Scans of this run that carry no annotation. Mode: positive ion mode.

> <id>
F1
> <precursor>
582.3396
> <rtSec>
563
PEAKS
98.9868/820  142.0279/4394  155.0103/2475  175.0630/1033  184.0739/2312
209.0234/655  267.2746/1099  270.3191/1016  317.0605/885  341.3071/5292
342.3016/803  380.7612/738  429.3346/721  441.3198/8490  442.3201/3032
443.3296/853  463.7484/721  504.1013/721  525.3251/623  565.3217/2295
567.3161/901  582.3378/9999
//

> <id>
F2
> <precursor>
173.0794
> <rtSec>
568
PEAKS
85.9985/1467  130.0635/965  130.9585/926  131.9334/2046  153.9587/1004
155.9724/965  173.0768/9999
//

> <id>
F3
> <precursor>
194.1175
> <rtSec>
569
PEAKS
95.0622/1507  120.0807/1407  126.0341/1055  133.0843/1709  135.0405/1105
151.0907/1356  152.9642/1507  171.9435/1005  190.9207/653  194.1199/9999
//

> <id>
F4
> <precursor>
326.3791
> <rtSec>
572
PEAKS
107.9672/156  115.0055/138  129.0489/138  145.1517/192  154.9421/150
186.2240/1009  187.2146/168  193.0416/156  193.1012/204  199.0985/132
243.8785/180  255.2112/132  261.8956/336  269.2039/198  282.9482/174
283.0278/156  286.9103/144  309.2614/192  323.9325/120  324.2860/216
324.3189/150  326.3811/9999
//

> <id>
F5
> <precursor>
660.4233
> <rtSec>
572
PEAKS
86.0964/262  125.0017/366  147.0784/154  184.0326/116  184.0741/9999
185.0784/737  198.1248/116  253.1973/131  342.3122/120  367.2832/193
374.0234/150  448.3674/158  475.3422/347  477.3175/224  477.3622/123
500.2010/139  533.1944/135  599.3333/590  633.1863/108  646.4661/108
658.4026/1191  660.4230/4863
//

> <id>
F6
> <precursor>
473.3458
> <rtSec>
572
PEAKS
99.0788/244  117.9429/229  122.0662/222  150.9859/236  163.0158/310
184.0628/244  197.9526/266  198.9638/222  232.8202/325  267.2706/236
335.0195/310  346.2132/222  380.1894/236  393.2524/244  427.0406/251
427.3358/259  427.8530/259  430.7694/236  431.2258/296  441.8482/296
444.7343/251  473.3454/9999
//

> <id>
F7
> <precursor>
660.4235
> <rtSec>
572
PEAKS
86.0967/322  96.0878/133  116.9325/121  124.9967/341  150.1351/148
183.8911/133  184.0733/8310  185.0751/641  186.0440/136  333.8606/125
417.0666/163  475.3387/284  477.3520/466  496.3417/148  561.2195/136
567.6607/129  599.3452/140  643.3521/167  646.4078/167  658.4067/713
658.5158/133  660.4249/9999
//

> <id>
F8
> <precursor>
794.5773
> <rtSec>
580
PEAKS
184.0746/9999  265.2531/442  339.2927/760  385.2701/689  605.5436/601
606.5495/892  607.5575/601  612.4847/442  649.5162/2066  650.5202/1855
651.5265/565  652.5380/424  653.5539/3613  654.5601/2597  655.5641/989
755.4974/645  790.5387/636  791.5433/1828  792.4822/486  792.5256/892
792.5764/1334  794.5723/3232
//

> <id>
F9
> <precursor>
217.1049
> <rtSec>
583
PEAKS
114.0957/831  140.9541/431  152.9348/800  167.1444/738  173.9610/984
213.0062/923  217.1030/9999
//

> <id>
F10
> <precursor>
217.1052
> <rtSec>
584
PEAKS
116.1105/986  134.9713/1014  135.9310/696  155.9771/1102  173.9539/724
174.9745/464  176.9503/898  178.8968/580  197.8919/638  203.1388/1218
204.1425/1421  214.9925/666  217.1048/9999
//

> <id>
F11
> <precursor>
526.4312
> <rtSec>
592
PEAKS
89.0609/2198  104.1079/792  125.0002/792  133.0870/1465  136.0595/1228
177.1113/1286  184.0715/1069  327.2037/7621  328.2070/950  331.2253/633
371.2316/1149  411.0293/693  412.0241/654  417.1950/1109  475.7096/752
479.2630/614  492.2019/654  509.4101/1089  515.8203/633  523.6046/851
524.3692/1168  526.4341/9999
//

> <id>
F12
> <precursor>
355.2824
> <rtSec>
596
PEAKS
75.0258/335  116.1526/316  158.9275/689  166.8428/447  167.0003/410
173.0818/391  184.0719/428  203.0329/335  206.1002/503  229.0733/1136
230.1493/503  250.9842/466  256.0560/559  267.9327/503  278.9053/577
295.2924/447  297.1535/279  309.1475/372  333.2932/261  336.2957/521
353.2724/205  355.2839/9999
//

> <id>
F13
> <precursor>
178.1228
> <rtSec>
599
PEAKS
88.0739/1255  116.9706/980  119.0427/1059  120.0531/588  159.9417/863
159.9647/1020  178.1262/9999
//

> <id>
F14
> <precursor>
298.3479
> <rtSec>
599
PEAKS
85.0767/1463  99.1225/1150  127.1484/1011  167.1044/975  180.0411/871
183.0797/558  205.1270/836  214.1171/558  233.8943/1080  276.9128/767
298.3465/9999
//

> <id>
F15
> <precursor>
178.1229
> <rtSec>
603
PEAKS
98.9711/983  119.0477/4941  121.0682/1011  158.0579/838  178.1252/9999
//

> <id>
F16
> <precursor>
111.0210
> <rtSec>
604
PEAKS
77.9993/1786  79.0037/2661  82.9986/649  84.0015/779  87.0027/5649
88.0046/4545  97.0107/9999  98.0063/2759  99.0178/1169  100.0148/3181
101.0102/974  106.0156/1883  106.1297/617  108.0228/1136  109.0178/974
//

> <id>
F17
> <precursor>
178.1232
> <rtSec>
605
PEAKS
80.9708/1372  91.0549/722  104.0596/686  119.0176/1047  119.0523/903
134.0690/650  135.9268/1300  155.9923/794  178.1246/9999
//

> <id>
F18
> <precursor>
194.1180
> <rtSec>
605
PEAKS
89.0591/924  135.0020/1555  151.0866/1302  152.1181/1512  154.9655/1050
176.9694/924  194.1203/9999
//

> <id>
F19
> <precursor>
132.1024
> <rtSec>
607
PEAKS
76.0994/381  86.0617/981  86.0974/9999  87.1012/654  88.0069/1581
90.0469/763  101.0147/926  113.9632/300  121.0196/627  126.9653/627
132.1035/9999
//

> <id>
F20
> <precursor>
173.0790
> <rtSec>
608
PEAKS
111.9250/1294  133.9314/1144  149.9632/846  155.1098/895  173.0787/9999
//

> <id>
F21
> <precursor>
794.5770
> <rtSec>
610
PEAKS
107.0857/213  124.9953/474  131.0876/261  133.1009/224  184.0730/9999
313.2823/266  605.5477/644  606.5554/809  649.5131/708  650.5036/415
651.5293/431  653.4650/287  653.5532/1910  654.4175/287  654.5496/1006
655.5723/835  772.5444/224  773.5191/245  790.5456/793  791.5579/1203
792.5781/734  794.5756/3176
//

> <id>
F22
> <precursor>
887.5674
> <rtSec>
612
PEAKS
184.0740/6186  283.0239/1150  319.1645/512  341.3094/3962  361.2781/712
385.2726/1949  386.2840/650  487.2189/612  505.2336/1312  506.2423/1025
563.5012/900  625.5226/1787  627.5351/9999  628.5395/8324  629.5483/5073
630.5536/1213  631.5757/537  743.4142/512  869.5281/525  883.6140/887
884.5480/937  885.5523/1374
//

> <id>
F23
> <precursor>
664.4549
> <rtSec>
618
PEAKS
86.0978/290  104.1088/239  119.0826/256  155.0082/247  184.0747/9999
185.0789/657  186.0776/418  231.0665/239  237.9256/298  283.2751/256
424.8151/273  447.2564/247  503.3659/494  504.1030/324  504.3845/384
521.3938/366  583.2094/239  619.0591/247  647.3642/298  661.4333/435
662.4584/597  664.4587/6352
//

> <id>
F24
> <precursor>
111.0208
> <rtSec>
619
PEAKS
77.9999/1611  78.9994/6576  79.0161/1744  87.0045/2013  88.0023/9999
88.0868/2281  89.0029/8051  91.0079/738  92.9997/5034  96.0094/2080
97.0098/7382  98.0005/2147  99.0134/1410  100.0121/5102  101.0093/2685
104.8728/1141  106.0142/3960  107.0228/1744  109.0201/2080
//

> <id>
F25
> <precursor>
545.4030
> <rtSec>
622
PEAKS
95.0499/616  123.1146/674  141.8940/482  142.0267/655  184.0716/578
185.0134/828  257.1996/713  364.3596/616  365.6878/674  382.7505/655
388.2650/539  396.7694/616  412.0317/790  457.7539/578  467.2221/1002
504.5854/559  522.2194/636  540.4691/539  542.5156/616  542.5546/616
543.1459/809  545.4048/9999
//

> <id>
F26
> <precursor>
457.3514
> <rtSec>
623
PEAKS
85.0273/367  119.0686/192  175.0592/180  178.1045/203  184.0743/237
192.9664/214  235.1988/186  249.0482/282  261.0424/192  261.1240/152
276.1697/158  321.2551/169  321.2762/180  383.3055/260  397.3225/152
404.7905/220  438.2699/186  448.7356/169  455.2099/180  455.3030/158
455.8074/152  457.3503/9999
//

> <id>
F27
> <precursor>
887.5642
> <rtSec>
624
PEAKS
85.1028/407  145.1011/431  184.0740/4599  185.0778/479  283.0165/615
341.3033/1837  342.3102/1198  385.2749/1357  478.3444/447  505.2350/2220
563.4983/639  624.4975/352  625.5177/1341  627.5357/9999  628.5367/3330
629.5454/2802  630.5457/1134  883.5205/671  884.4193/503  884.5278/383
884.5906/391  885.5407/735
//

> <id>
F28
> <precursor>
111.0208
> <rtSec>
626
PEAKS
87.0042/1333  88.0047/9999  89.0034/1576  90.9941/1758  97.0087/3696
100.0107/2363  109.0181/3454
//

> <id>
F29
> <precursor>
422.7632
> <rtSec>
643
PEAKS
86.0971/1959  118.9203/499  158.9999/610  163.0139/1442  180.0452/721
184.0711/2088  195.1369/665  219.0709/481  257.1447/518  259.0688/814
267.2788/665  281.1111/499  343.1990/924  349.1923/629  361.2075/554
367.1965/9999  368.1974/3383  376.0550/665  391.2710/591  419.2669/573
420.7244/518  422.7685/3567
//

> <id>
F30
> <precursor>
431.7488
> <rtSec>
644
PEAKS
86.0980/2656  97.1004/1921  124.9995/4067  155.0011/5082  163.0152/6044
184.0757/9999  189.0035/4067  199.0041/4746  217.0114/3503  228.9975/2429
253.0436/2824  254.1630/2712  260.0066/2033  271.0990/2656  273.0198/2541
283.1083/1977  290.0798/2993  357.1880/2033  376.2274/2259  382.1691/3615
385.1599/2317  419.2563/2373
//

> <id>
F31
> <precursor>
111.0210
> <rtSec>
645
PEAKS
79.0019/1484  83.9968/989  88.0053/9999  89.0015/1943  97.0105/4274
98.0043/1590  100.0097/2085  102.9518/389  106.0164/2226
//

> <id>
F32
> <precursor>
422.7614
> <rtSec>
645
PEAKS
86.0963/1373  124.9898/856  163.0222/698  172.1372/946  181.0274/1351
295.1399/721  296.2048/653  343.1945/3444  361.1962/743  365.1822/653
367.1502/1194  367.1953/9999  368.1966/5722  371.2239/653  371.8633/653
377.6638/653  403.2161/878  415.7648/743  419.2539/2116  421.1647/833
421.2421/1103  422.7621/3940
//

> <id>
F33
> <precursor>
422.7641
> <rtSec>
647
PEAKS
86.0989/992  161.1332/608  162.9518/704  165.0260/640  166.0626/816
171.1391/576  191.0725/640  211.0695/608  235.1923/736  261.1324/560
275.0225/592  332.1877/592  343.1960/3296  367.1960/9999  367.6520/1360
368.1450/656  368.1922/2016  368.6514/624  376.6550/784  377.1552/720
399.7021/672  422.7617/2783
//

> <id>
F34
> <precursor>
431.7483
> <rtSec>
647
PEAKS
86.0964/5351  130.9993/2420  151.0115/2229  184.0753/9999  185.0785/2866
189.0077/3376  194.9550/2802  199.0026/4904  211.0073/2420  213.0267/2357
235.0280/2420  238.0310/2676  273.0181/3056  338.1892/2993  343.2083/2993
360.1190/8090  361.1116/5478  382.1809/4394  387.1643/2420  395.7680/2612
419.2686/3567  422.5030/3056
//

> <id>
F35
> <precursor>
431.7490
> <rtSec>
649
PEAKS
86.0965/7704  124.9996/8217  133.0007/2357  140.9808/2549  166.9963/2739
179.0105/3757  184.0737/9999  189.0082/4267  195.0188/2929  199.0306/3120
201.0084/2484  205.0221/3120  217.0076/2420  230.9964/2484  239.0346/2292
245.0782/3884  246.0750/2292  265.0758/3056  360.2006/2549  368.6511/3950
383.1617/2420  419.2617/3884
//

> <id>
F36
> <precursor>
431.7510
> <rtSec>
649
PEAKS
86.0979/4253  109.1014/3093  125.0024/4199  155.0022/2154  163.0180/2044
172.9897/3867  180.9790/2651  181.0141/2817  183.0279/2541  184.0714/9999
189.0097/6186  194.9928/2044  203.0151/2707  211.0287/2430  265.0562/3425
361.1818/2651  382.1668/2265  383.1812/2099  385.1722/2209  386.1693/2707
408.7629/3093  419.2549/6962
//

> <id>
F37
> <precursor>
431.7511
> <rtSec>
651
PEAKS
86.0971/4345  125.0019/1798  130.9995/1273  150.9789/2472  163.0067/1910
171.0108/1236  182.9718/1423  184.0730/9999  194.0498/1236  195.0689/1498
201.1202/1349  209.0112/1498  210.9936/1311  217.0069/1872  217.0238/1872
219.0103/1573  227.0303/1273  256.0935/1385  361.1724/1686  372.8478/1385
382.1701/2023  409.2821/2059
//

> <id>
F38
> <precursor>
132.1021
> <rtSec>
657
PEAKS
86.0963/6772  109.0195/492  111.0261/553  121.9626/492  132.1035/9999
//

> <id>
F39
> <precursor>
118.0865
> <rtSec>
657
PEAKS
104.9391/1033  118.0869/9999
//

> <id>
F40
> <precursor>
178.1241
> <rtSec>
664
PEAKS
119.0509/673  137.1077/1145  150.0503/842  159.0789/707  167.9755/640
168.9221/471  178.1243/9999
//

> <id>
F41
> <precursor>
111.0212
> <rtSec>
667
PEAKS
84.9449/1250  88.0048/9999  92.0486/1009  97.0097/2693  98.0070/3510
100.0133/5239  106.0138/2500  109.0211/1827
//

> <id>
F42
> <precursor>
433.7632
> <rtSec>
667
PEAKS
86.0984/8212  144.9765/2042  163.0107/2085  168.9994/1872  173.0321/1489
179.0399/2042  181.0211/4296  183.0212/1575  184.0476/1999  184.0742/9999
191.0048/2340  192.9955/1958  193.0181/1915  196.9844/2213  201.0213/1532
209.0053/1532  211.0250/2042  233.0837/3618  333.1790/1958  358.1694/1575
359.1681/1958  361.1678/2766
//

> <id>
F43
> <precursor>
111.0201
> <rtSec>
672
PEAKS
78.9981/1164  88.0054/9999  97.0099/5546  98.0085/1849  100.0131/685
//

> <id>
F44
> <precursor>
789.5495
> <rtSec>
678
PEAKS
86.0964/105  124.9997/206  184.0742/9999  185.0773/696  603.5366/111
623.5005/130  785.5910/125  786.6022/829  787.5999/299  787.6705/101
789.5489/1043
//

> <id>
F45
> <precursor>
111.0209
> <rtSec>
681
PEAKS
79.9966/1987  86.0347/2053  88.0057/9999  97.0122/6689  98.0005/1722
100.0129/8940  109.0169/2715  109.0558/2053  111.0214/1722
//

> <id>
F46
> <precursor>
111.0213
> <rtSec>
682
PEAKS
83.9986/2256  88.0053/9023  89.0068/2707  93.0030/4360  97.0097/9999
98.0063/2406  100.0131/2856  101.0117/5561  106.0213/2780  109.0188/4436
111.0211/1804
//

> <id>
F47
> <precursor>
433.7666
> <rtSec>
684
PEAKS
124.9991/1888  163.0127/1853  167.0071/1573  184.0743/9999  189.0114/1399
202.0235/1433  203.1186/1609  213.0126/1853  229.0340/1538  231.0397/1993
263.0548/2203  265.0670/2132  358.1743/1504  361.1674/3881  362.1666/2027
363.1694/1783  377.2274/2237  385.1598/1609  386.1591/1714  419.3260/1678
432.2564/1609  433.7673/2132
//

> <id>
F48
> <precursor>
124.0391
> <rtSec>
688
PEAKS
108.0770/287  124.0393/9999
//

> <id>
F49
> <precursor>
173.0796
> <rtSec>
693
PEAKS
131.0613/426  145.8680/820  145.9312/557  148.1586/492  173.0791/9999
//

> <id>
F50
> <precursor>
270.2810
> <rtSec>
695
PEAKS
139.9815/364  140.1841/312  158.1010/649  177.1281/675  202.1399/701
222.0067/364  228.2299/467  243.1258/519  262.0837/416  270.2823/9999
//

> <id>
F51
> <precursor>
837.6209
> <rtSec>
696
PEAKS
86.0956/229  125.0007/505  146.9816/1072  161.1345/132  184.0740/9999
185.0783/778  186.0774/128  341.3079/144  628.5369/326  649.5205/286
650.5219/1024  651.5309/1150  652.5317/259  653.4682/157  773.5065/135
774.5119/862  775.5195/486  777.4626/137  833.5862/2431  834.5959/2054
835.5989/815  837.6205/987
//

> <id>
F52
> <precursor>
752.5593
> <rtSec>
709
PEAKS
81.0704/394  95.0855/363  121.1022/718  133.1012/591  135.1177/386
146.9817/785  184.0736/3540  203.1806/633  294.3162/1196  307.2993/1201
330.2791/488  361.2740/9384  362.2812/1404  392.2930/3371  393.2995/727
484.2845/1079  573.4799/399  611.5430/2478  612.5472/633  697.4788/555
750.6038/391  752.5637/9999
//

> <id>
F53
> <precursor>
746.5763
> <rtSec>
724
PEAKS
86.1005/153  109.0993/149  124.0143/121  124.9987/285  135.1207/139
137.1317/117  151.1515/113  184.0738/9999  185.0752/444  265.2507/190
267.2698/182  308.2955/345  339.2861/119  341.3076/159  361.2785/202
602.5291/248  603.5322/514  604.5361/238  605.5515/4470  606.5524/1705
607.5601/293  744.5688/472
//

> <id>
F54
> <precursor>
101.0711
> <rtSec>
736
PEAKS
98.0082/1221  101.0714/9999
//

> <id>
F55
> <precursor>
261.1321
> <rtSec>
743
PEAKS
113.8378/522  164.0695/1045  192.8741/709  261.1335/9999
//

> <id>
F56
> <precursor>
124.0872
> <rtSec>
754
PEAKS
123.0366/552  123.0593/2571  123.0931/1120  123.9673/410  124.0398/3911
124.0581/773  124.0862/9999
//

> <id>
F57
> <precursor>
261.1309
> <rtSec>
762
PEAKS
119.0832/1016  122.0597/703  165.0916/1250  201.0781/1055  203.1225/586
219.1285/1094  245.1483/859  261.1297/9999
//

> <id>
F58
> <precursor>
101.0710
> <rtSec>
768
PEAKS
98.0066/1025  101.0701/9999
//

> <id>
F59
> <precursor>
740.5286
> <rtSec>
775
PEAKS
151.1507/1144  165.1622/520  184.0718/3913  215.0487/546  306.2781/728
536.5008/598  597.2613/520  597.4890/1391  598.4996/650  599.3999/650
599.5085/9999  600.5087/4746  603.5309/910  670.6102/1171  671.6097/546
681.4766/1976  684.4573/572  737.5251/936  738.4991/1288  738.5554/520
738.6212/572  740.5357/6684
//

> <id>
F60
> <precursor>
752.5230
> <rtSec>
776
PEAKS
101.0724/817  119.0855/441  135.1180/417  146.9830/3213  184.0765/9213
185.0781/649  227.2003/777  239.2431/417  361.2735/369  547.4771/1538
548.4777/953  569.4584/1963  570.4570/1603  577.5176/1346  579.5424/401
693.4483/2372  694.4481/745  697.4815/377  749.5341/986  749.6108/585
750.5637/737  752.5266/9999
//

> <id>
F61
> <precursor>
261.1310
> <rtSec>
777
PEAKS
115.9639/975  135.0662/1463  161.0932/1158  164.0889/1586  177.0918/1463
201.0742/671  202.0650/1402  211.8757/1158  243.8823/2317  245.1498/671
261.1328/9999
//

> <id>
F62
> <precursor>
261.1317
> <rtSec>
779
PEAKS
108.0942/858  135.0880/1116  161.0946/1073  164.0898/601  174.1490/944
175.1175/815  181.8928/987  218.8794/944  244.1024/1416  244.1423/472
251.9152/858  261.1311/9999
//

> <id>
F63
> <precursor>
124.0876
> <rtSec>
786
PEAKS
78.0343/315  83.0601/249  124.0874/9999
//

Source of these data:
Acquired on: maXis
Run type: pooled QC
Title: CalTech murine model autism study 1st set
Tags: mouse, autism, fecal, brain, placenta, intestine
